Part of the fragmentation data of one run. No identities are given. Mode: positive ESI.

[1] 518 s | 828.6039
ProductMz:
133.0802; 144.0756; 177.1088; 184.0693; 307.2606; 309.2772; 310.2811; 335.2944; 337.1022; 353.3016; 365.1409; 483.3817; 485.3584; 511.3405; 589.2990; 590.3047; 811.5631; 812.5702; 828.6041
Relative:
129; 39; 125; 63; 35; 999; 212; 36; 34; 50; 51; 46; 50; 39; 33; 42; 34; 41; 165

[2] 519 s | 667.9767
ProductMz:
115.0717; 117.0877; 133.0818; 146.1160; 149.0577; 157.1164; 175.1299; 176.1313; 177.1097; 186.1248; 215.1416; 233.1716; 234.1718; 251.1809; 255.1522; 283.2610; 291.2122; 299.7310; 325.1961; 326.1898; 331.2021; 337.1073; 349.2551; 365.1357; 366.1440; 389.2502; 447.2970; 465.3752; 503.4464; 505.3379; 563.3921; 603.4059; 653.4907; 657.4879; 665.4368; 666.4375
Relative:
85; 243; 136; 52; 67; 56; 377; 47; 64; 93; 85; 160; 44; 55; 86; 202; 218; 50; 226; 56; 89; 55; 64; 308; 57; 118; 97; 69; 49; 51; 60; 46; 54; 48; 999; 402

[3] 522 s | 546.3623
ProductMz:
151.0729; 169.0453; 177.0522; 179.0674; 195.0612; 197.0781; 205.0473; 207.0625; 223.0575; 224.0620; 225.0689; 233.0406; 241.0687; 251.0528; 251.1233; 252.0576; 269.0622; 270.0628; 279.1215; 297.1303; 307.1151; 308.1168; 325.1271; 337.0963; 381.1832
Relative:
49; 61; 238; 194; 57; 31; 148; 244; 667; 39; 39; 47; 117; 999; 33; 91; 286; 42; 138; 62; 66; 41; 117; 37; 55

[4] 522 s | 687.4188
ProductMz:
109.1050; 133.0971; 135.1144; 149.1371; 151.1061; 173.1332; 177.1126; 191.1063; 197.1322; 228.1796; 231.2161; 235.1233; 265.1458; 279.2329; 279.8160; 280.2443; 306.0621; 306.2391; 325.2684; 326.1597; 337.1021; 347.2515; 365.1332; 366.1417; 379.2083; 398.2589; 481.2439; 495.2989; 515.3480; 551.3340; 607.4231; 629.4183; 669.4561; 685.4749; 685.6423; 687.4198
Relative:
23; 29; 29; 21; 23; 21; 25; 22; 24; 26; 24; 24; 25; 22; 21; 27; 26; 22; 28; 22; 76; 29; 126; 38; 29; 23; 22; 22; 22; 22; 33; 33; 22; 86; 23; 999

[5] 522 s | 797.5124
ProductMz:
133.0827; 143.1081; 173.1260; 175.0961; 177.1090; 178.1106; 183.2079; 184.0696; 186.0771; 191.0873; 221.1342; 229.2143; 248.2118; 275.1997; 283.1716; 284.1681; 291.2310; 307.2586; 309.2711; 311.2880; 337.0984; 338.1072; 365.1362; 383.2804; 402.2948; 445.3057; 458.3278; 480.3469; 481.2693; 481.3606; 483.3852; 551.3173; 611.5352; 794.5987; 795.5314; 797.5136
Relative:
90; 37; 34; 34; 65; 37; 33; 999; 47; 38; 60; 42; 33; 38; 38; 33; 32; 55; 108; 52; 123; 69; 52; 41; 43; 56; 37; 33; 35; 70; 69; 49; 42; 46; 72; 901

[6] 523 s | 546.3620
ProductMz:
151.0702; 169.0455; 177.0514; 179.0671; 195.0625; 197.0780; 205.0469; 207.0614; 223.0576; 224.0603; 225.0703; 233.0414; 241.0672; 251.0523; 252.0556; 269.0635; 279.1197; 297.1285; 307.1145; 325.1252
Relative:
35; 53; 232; 243; 78; 39; 134; 176; 663; 64; 38; 59; 149; 999; 139; 310; 154; 70; 91; 103

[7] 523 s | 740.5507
ProductMz:
133.0827; 177.1090; 184.0703; 309.2755; 310.2798; 740.5563
Relative:
104; 61; 53; 999; 220; 40

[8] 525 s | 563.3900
ProductMz:
89.0174; 151.1059; 165.0853; 179.0947; 195.1342; 196.0719; 203.1721; 207.0665; 207.0996; 207.1309; 208.1012; 208.1384; 209.1479; 215.1219; 221.1117; 229.1677; 249.1445; 251.1228; 267.1523; 269.1291; 275.1125; 323.1815; 325.1978; 335.2211; 337.0975; 347.1982; 445.3230; 452.3134; 453.3610; 527.3982; 549.3578; 559.4229; 560.4193; 561.3736; 561.4323; 563.3878
Relative:
53; 62; 148; 47; 47; 47; 52; 51; 248; 999; 84; 133; 96; 134; 65; 47; 83; 418; 215; 66; 55; 53; 140; 55; 65; 54; 46; 48; 53; 50; 49; 62; 151; 202; 53; 199

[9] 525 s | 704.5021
ProductMz:
117.0849; 131.0673; 133.0837; 157.1200; 175.1304; 184.0709; 184.1089; 185.0719; 186.0719; 221.1366; 233.1693; 247.2023; 289.2006; 291.2161; 307.2639; 337.1047; 347.2414; 365.1332; 366.1357; 377.3212; 389.2488; 447.2923; 467.8040; 505.3438; 561.5214; 563.3699; 687.4791; 688.4781; 689.4850; 701.4785; 702.4785
Relative:
69; 39; 31; 64; 125; 944; 42; 117; 30; 38; 101; 33; 33; 34; 40; 62; 30; 407; 47; 37; 39; 39; 34; 47; 49; 38; 287; 149; 42; 999; 599

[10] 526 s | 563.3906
ProductMz:
105.0662; 113.0598; 122.1005; 124.0449; 125.0933; 150.1309; 163.1421; 165.0853; 166.0861; 167.0994; 207.0957; 207.1321; 208.1060; 208.1378; 215.1218; 217.1553; 225.1386; 249.1432; 251.1230; 252.1222; 259.0996; 259.1638; 261.1053; 266.1485; 267.1543; 287.1846; 298.1383; 325.1988; 326.2014; 421.2687; 433.2534; 445.3338; 503.3244; 560.4144; 561.3704; 561.4196
Relative:
38; 45; 40; 74; 42; 37; 45; 329; 44; 43; 351; 999; 61; 128; 132; 43; 80; 138; 334; 67; 39; 38; 81; 65; 221; 60; 70; 95; 61; 43; 44; 37; 39; 100; 73; 159

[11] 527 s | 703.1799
ProductMz:
115.0691; 133.0839; 157.1192; 161.1121; 163.0694; 175.1299; 177.1100; 184.0699; 221.1329; 233.1727; 251.1808; 273.1816; 292.2222; 307.2605; 319.1769; 337.1074; 337.2749; 338.2720; 365.1339; 367.0648; 447.2969; 448.2966; 456.3077; 505.3295; 525.8508; 554.3650; 561.5240; 562.5195; 563.3775; 679.4608; 687.4807; 688.4797; 699.4729; 701.4793
Relative:
32; 36; 61; 35; 36; 170; 70; 999; 32; 78; 44; 38; 41; 103; 31; 48; 74; 48; 280; 34; 61; 46; 36; 38; 31; 40; 51; 38; 42; 34; 334; 60; 64; 469

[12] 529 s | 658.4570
ProductMz:
115.0706; 117.0887; 133.0846; 152.1142; 155.1331; 169.0831; 177.1058; 203.0596; 227.1613; 231.1527; 233.0762; 273.2403; 288.1561; 289.1853; 305.1511; 309.1665; 309.2746; 311.2577; 327.2163; 329.1921; 353.2000; 371.2354; 387.2329; 453.3515; 479.4287; 481.3621; 514.3275; 587.2186; 609.4615; 623.4676; 641.4506; 643.4566; 644.4646; 656.4158; 656.5241; 658.4566
Relative:
205; 75; 147; 70; 75; 67; 157; 60; 74; 86; 63; 196; 63; 91; 67; 58; 68; 95; 67; 94; 96; 84; 109; 59; 72; 62; 72; 63; 69; 68; 66; 475; 127; 119; 93; 999

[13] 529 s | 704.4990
ProductMz:
117.0903; 131.0663; 133.0798; 149.0546; 166.1247; 175.1321; 184.0704; 185.0770; 186.1199; 197.1105; 204.1526; 233.1710; 251.1808; 273.1800; 291.2160; 307.2583; 308.2715; 333.2831; 337.0992; 365.1325; 366.1371; 377.3263; 409.2726; 423.1218; 447.2889; 467.3068; 542.4424; 561.5203; 657.4726; 679.4615; 687.4805; 688.4904; 689.4787; 701.4719; 702.4496; 702.4865
Relative:
70; 48; 63; 48; 44; 112; 999; 82; 46; 39; 40; 121; 41; 47; 77; 51; 51; 59; 88; 590; 59; 53; 49; 50; 57; 42; 40; 77; 49; 61; 354; 50; 45; 250; 51; 106

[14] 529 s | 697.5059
ProductMz:
89.0524; 117.0867; 133.0845; 157.1179; 159.1370; 175.1296; 177.1045; 186.1218; 232.1275; 233.1714; 235.1765; 244.1553; 261.1035; 271.1468; 279.2258; 291.2158; 292.2188; 307.2582; 309.2768; 310.2781; 315.2028; 331.2034; 337.2719; 349.2635; 351.2521; 365.1213; 366.1348; 367.0618; 367.1791; 368.0724; 441.3362; 505.3321; 556.4093; 694.4600; 695.3979; 697.4991
Relative:
131; 326; 174; 229; 126; 708; 145; 110; 115; 389; 112; 152; 101; 94; 101; 246; 112; 144; 999; 103; 103; 131; 247; 166; 108; 108; 142; 128; 89; 106; 95; 148; 135; 116; 230; 104

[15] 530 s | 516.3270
ProductMz:
97.1048; 109.0566; 121.0567; 125.0912; 147.1147; 161.0860; 169.0667; 177.0178; 177.0835; 177.1246; 179.0587; 191.0693; 202.1194; 203.1248; 220.1307; 248.1283; 253.1060; 266.1371; 267.1342; 303.2299; 305.2098; 317.1658; 322.2034; 325.3294; 344.1763; 349.3037; 400.2377; 404.2012; 405.2081; 419.2158; 425.2998; 456.3060; 457.2108; 513.3093; 513.3541; 516.3268
Relative:
83; 80; 71; 78; 69; 72; 76; 77; 80; 81; 80; 79; 410; 93; 252; 369; 76; 548; 78; 82; 81; 110; 89; 73; 151; 84; 247; 391; 106; 73; 78; 308; 79; 79; 143; 999

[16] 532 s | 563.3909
ProductMz:
124.0457; 165.0851; 207.0975; 207.1321; 208.1363; 249.1440; 251.1234; 252.1243; 267.1549; 309.2758; 310.2774; 337.2337; 365.2559; 563.3870
Relative:
40; 186; 149; 999; 96; 181; 213; 37; 167; 768; 160; 34; 37; 41

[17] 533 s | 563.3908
ProductMz:
165.0878; 207.0972; 207.1320; 208.1354; 249.1434; 251.1210; 252.1271; 267.1530; 309.2766; 310.2810; 337.2367; 563.3918
Relative:
97; 191; 999; 100; 140; 274; 36; 159; 827; 140; 32; 41

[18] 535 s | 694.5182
ProductMz:
115.0699; 117.0869; 157.1167; 159.1423; 166.1237; 175.0947; 175.1288; 192.1524; 204.1477; 233.1711; 262.1914; 291.2114; 292.2195; 309.2832; 331.2235; 337.1020; 338.1047; 349.2567; 365.1330; 389.2525; 408.2985; 425.3156; 447.2863; 465.3354; 483.3628; 503.3207; 553.5356; 563.3674; 674.4983; 679.4542; 685.9973; 691.3679; 691.4286; 692.4659; 692.5162; 694.5231
Relative:
179; 840; 267; 106; 247; 110; 790; 101; 97; 999; 91; 219; 126; 113; 100; 448; 121; 265; 277; 130; 93; 93; 190; 128; 116; 109; 113; 109; 97; 126; 90; 92; 129; 100; 112; 109

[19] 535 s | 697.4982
ProductMz:
115.0700; 117.0865; 133.0845; 157.1192; 175.1279; 186.1200; 215.1512; 233.1714; 234.1756; 255.1502; 261.2177; 291.2154; 309.2747; 331.2077; 337.2683; 349.0515; 349.2581; 367.0620; 367.2680; 389.2477; 407.2954; 421.3499; 423.1281; 425.3111; 447.2899; 465.3336; 479.1864; 505.3297; 553.2569; 563.3703; 564.3755; 621.4183; 677.4393; 695.3763; 695.4156; 695.4700
Relative:
294; 798; 146; 437; 644; 336; 202; 999; 166; 126; 132; 382; 129; 143; 210; 324; 199; 304; 174; 412; 243; 157; 570; 282; 282; 188; 418; 248; 307; 301; 135; 234; 156; 142; 126; 167

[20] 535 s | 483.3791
ProductMz:
81.0657; 123.1122; 137.0901; 149.1286; 161.0941; 174.1304; 182.1544; 191.1765; 260.1607; 348.2857; 393.3514; 464.3684; 465.3768; 481.2640; 481.3467; 481.4561; 483.3764
Relative:
36; 54; 51; 44; 41; 30; 32; 31; 34; 31; 60; 35; 31; 31; 999; 30; 911

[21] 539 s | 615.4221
ProductMz:
108.0905; 140.0733; 147.1124; 149.0583; 159.1100; 167.0301; 177.1053; 177.1608; 189.1064; 221.0737; 233.2148; 235.1004; 237.0709; 251.2007; 251.2262; 263.2325; 267.1540; 267.2272; 279.2165; 289.1652; 295.1872; 297.2295; 298.2124; 317.1703; 323.1441; 327.1873; 371.1945; 415.2439; 569.3231; 569.3530; 595.5439; 597.4332; 599.4660; 600.4918; 613.4379; 615.4214
Relative:
17; 17; 18; 18; 17; 17; 25; 21; 24; 28; 21; 22; 19; 19; 19; 19; 19; 18; 28; 23; 17; 22; 17; 20; 21; 17; 20; 30; 21; 17; 24; 20; 17; 18; 111; 999

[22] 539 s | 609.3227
ProductMz:
131.0812; 139.1044; 145.0994; 163.1465; 173.1228; 185.1263; 191.1756; 195.0714; 201.1570; 213.1620; 215.1825; 221.2218; 233.1806; 241.1897; 274.2682; 277.1556; 295.1549; 309.2733; 310.2816; 327.2233; 328.2303; 330.1847; 343.2451; 349.2527; 365.1309; 395.3640; 396.3655; 413.3760; 414.3802; 422.2953; 479.2586; 507.2471; 591.4756; 606.4066; 607.4312; 609.3250
Relative:
51; 39; 48; 59; 41; 117; 55; 55; 40; 61; 40; 52; 79; 39; 46; 60; 43; 115; 65; 999; 84; 48; 46; 69; 57; 507; 83; 325; 106; 39; 65; 82; 48; 57; 76; 420

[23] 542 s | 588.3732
ProductMz:
137.0174; 147.1129; 149.1339; 151.0756; 155.0626; 157.0055; 163.1133; 166.0197; 190.9932; 191.9911; 195.0970; 209.0052; 210.0054; 227.0169; 237.0008; 237.0952; 238.0009; 239.0083; 255.0117; 261.1068; 263.0489; 271.0058; 285.2546; 305.2394; 311.0726; 312.0701; 378.3684; 393.3318; 441.2908; 555.3940; 585.3244; 585.3855; 585.4250; 585.4606; 586.3839; 586.4396
Relative:
66; 58; 39; 32; 34; 32; 36; 56; 179; 50; 36; 438; 42; 91; 999; 33; 59; 40; 631; 51; 34; 41; 38; 34; 153; 37; 40; 34; 40; 32; 42; 70; 74; 39; 57; 67

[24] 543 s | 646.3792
ProductMz:
205.0794; 207.0971; 221.0034; 223.0226; 231.0594; 239.0192; 240.0182; 249.0043; 250.0046; 252.1264; 264.9900; 267.0100; 268.0146; 277.0984; 283.0027; 285.0255; 293.0981; 313.0188; 319.1907; 323.0811; 329.0099; 331.0275; 333.1978; 341.0907; 365.1323; 367.0981; 369.0772; 395.1669; 397.1459; 398.1720; 454.2052; 584.3831; 643.3909; 643.4738; 644.3987; 644.4619
Relative:
178; 136; 84; 73; 74; 73; 114; 176; 74; 75; 73; 682; 107; 110; 72; 162; 69; 433; 70; 145; 118; 117; 75; 81; 184; 75; 75; 122; 157; 76; 71; 69; 999; 305; 737; 180

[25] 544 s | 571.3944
ProductMz:
89.0546; 95.0727; 107.0807; 119.0778; 124.9947; 133.0814; 143.0787; 167.0696; 171.1150; 175.1488; 193.1185; 203.1629; 211.0100; 224.1126; 239.1407; 257.0680; 261.1791; 263.1941; 265.0678; 267.0891; 267.1638; 275.0841; 284.2880; 286.2834; 299.1525; 309.2759; 311.2764; 337.1024; 339.3036; 344.2742; 377.3365; 556.4192; 569.3181; 569.3480; 569.4229; 571.3953
Relative:
50; 57; 90; 54; 132; 122; 119; 65; 50; 59; 65; 56; 50; 66; 71; 51; 70; 57; 60; 54; 53; 85; 86; 52; 76; 59; 56; 55; 50; 50; 127; 108; 133; 104; 65; 999

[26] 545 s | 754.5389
ProductMz:
184.0703; 363.2873; 389.3031; 393.2912; 754.5357
Relative:
999; 32; 35; 40; 68

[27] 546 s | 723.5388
ProductMz:
99.0743; 115.0726; 117.0865; 157.1202; 175.1310; 177.1139; 184.0691; 185.0743; 186.1183; 215.1397; 221.1338; 233.1719; 234.1752; 291.2159; 292.2185; 307.2645; 337.1087; 349.2589; 350.2655; 361.2761; 363.2801; 371.2181; 389.2450; 407.2867; 447.2906; 465.3387; 483.3521; 505.3343; 540.4189; 558.4213; 621.3311; 679.4579; 720.6021; 721.3748; 721.4905; 721.5941
Relative:
119; 111; 521; 301; 472; 124; 382; 94; 131; 130; 101; 430; 118; 260; 115; 100; 137; 162; 144; 104; 142; 111; 111; 175; 167; 118; 112; 103; 98; 104; 95; 188; 99; 999; 114; 135

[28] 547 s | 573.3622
ProductMz:
121.0944; 139.0380; 159.1152; 167.0334; 171.0231; 183.0254; 211.0205; 229.0302; 239.0148; 257.0250; 258.0290; 337.1050; 365.1346; 413.1959; 571.3566; 571.3978
Relative:
35; 43; 30; 55; 87; 150; 190; 42; 209; 999; 131; 65; 47; 34; 32; 44

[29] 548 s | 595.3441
ProductMz:
95.0782; 109.0952; 139.1091; 194.0177; 199.1309; 211.0171; 239.0156; 239.1458; 257.0227; 258.0328; 259.0300; 409.1555; 465.2090; 466.2141; 483.2159; 493.2744; 521.2799; 539.2794; 540.2866; 541.2817; 592.3298; 593.3298; 593.4401; 595.3437
Relative:
5; 10; 9; 6; 7; 5; 6; 6; 8; 15; 19; 5; 78; 12; 17; 7; 12; 118; 43; 7; 7; 10; 7; 999

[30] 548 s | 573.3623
ProductMz:
133.0797; 139.0350; 165.0158; 167.0275; 171.0252; 183.0264; 193.0105; 211.0205; 212.0239; 229.0343; 239.0152; 243.0145; 257.0263; 258.0302; 275.0384; 313.0851; 337.1071; 338.1033; 365.1344; 571.3998
Relative:
30; 64; 102; 42; 224; 230; 63; 285; 42; 32; 206; 96; 999; 152; 79; 32; 89; 37; 40; 40

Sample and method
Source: Homo sapiens
MS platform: maXis
Study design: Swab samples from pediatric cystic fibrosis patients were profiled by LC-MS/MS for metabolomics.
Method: maXis LC-MS/MS
Clinical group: pediatric cystic fibrosis
Title: Pediatric CF samples
MassIVE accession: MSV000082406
